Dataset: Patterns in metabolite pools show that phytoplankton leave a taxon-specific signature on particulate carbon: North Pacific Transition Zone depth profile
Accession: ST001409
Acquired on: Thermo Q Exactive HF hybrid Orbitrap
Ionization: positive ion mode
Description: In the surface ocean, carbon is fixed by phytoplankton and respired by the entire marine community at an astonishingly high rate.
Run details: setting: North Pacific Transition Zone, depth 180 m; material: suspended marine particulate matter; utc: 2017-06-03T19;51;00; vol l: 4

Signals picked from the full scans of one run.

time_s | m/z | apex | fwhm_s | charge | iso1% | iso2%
758 | 165.077 | 2.9e4 | 50 | - | - | -
758 | 196.108 | 2.9e4 | 46 | - | - | -
758 | 196.145 | 2.8e4 | 6 | - | - | -
758 | 288.290 | 2.6e4 | 27 | - | - | -
758 | 204.124 | 2.5e4 | 19 | - | - | -
758 | 274.274 | 2.5e4 | 52 | - | - | -
759 | 115.087 | 1.6e5 | 5 | - | - | -
759 | 117.103 | 1.5e5 | 4 | - | - | -
759 | 116.082 | 1.4e5 | 4 | - | - | -
759 | 146.092 | 1.2e5 | 4 | - | - | -
759 | 76.076 | 1.2e5 | 4 | - | - | -
759 | 89.035 | 1.2e5 | 4 | - | - | -
759 | 145.097 | 1.1e5 | 3 | - | - | -
759 | 132.077 | 1.0e5 | 4 | - | - | -
759 | 100.051 | 1.0e5 | 5 | - | - | -
759 | 156.991 | 9.4e4 | 4 | - | - | -
759 | 105.066 | 9.3e4 | 126 | - | - | -
759 | 114.067 | 9.1e4 | 5 | - | - | -
759 | 158.092 | 8.4e4 | 7 | - | - | -
759 | 169.108 | 8.4e4 | 8 | - | - | -
759 | 84.056 | 8.2e4 | 5 | - | - | -
759 | 144.077 | 8.0e4 | 5 | - | - | -
759 | 103.051 | 7.5e4 | 4 | - | - | -
759 | 88.051 | 6.9e4 | 63 | - | - | -
759 | 129.077 | 6.6e4 | 47 | - | - | -
759 | 153.077 | 6.5e4 | 211 | - | - | -
759 | 100.040 | 6.4e4 | 40 | - | - | -
759 | 85.040 | 6.0e4 | 14 | - | - | -
759 | 88.087 | 5.8e4 | 5 | - | - | -
759 | 72.045 | 4.7e4 | 101 | - | - | -
759 | 115.051 | 4.2e4 | 35 | - | - | -
759 | 120.102 | 3.9e4 | 133 | - | - | -
759 | 135.077 | 3.8e4 | 214 | - | - | -
759 | 137.082 | 3.6e4 | 21 | - | - | -
760 | 213.094 | 7.7e4 | 7 | - | - | -
760 | 144.066 | 3.9e4 | 8 | - | - | -
762 | 138.906 | 4.5e4 | 39 | - | - | -
762 | 343.977 | 3.5e4 | 23 | - | - | -
762 | 140.904 | 3.2e4 | 35 | - | - | -
762 | 213.908 | 2.9e4 | 4 | - | - | -
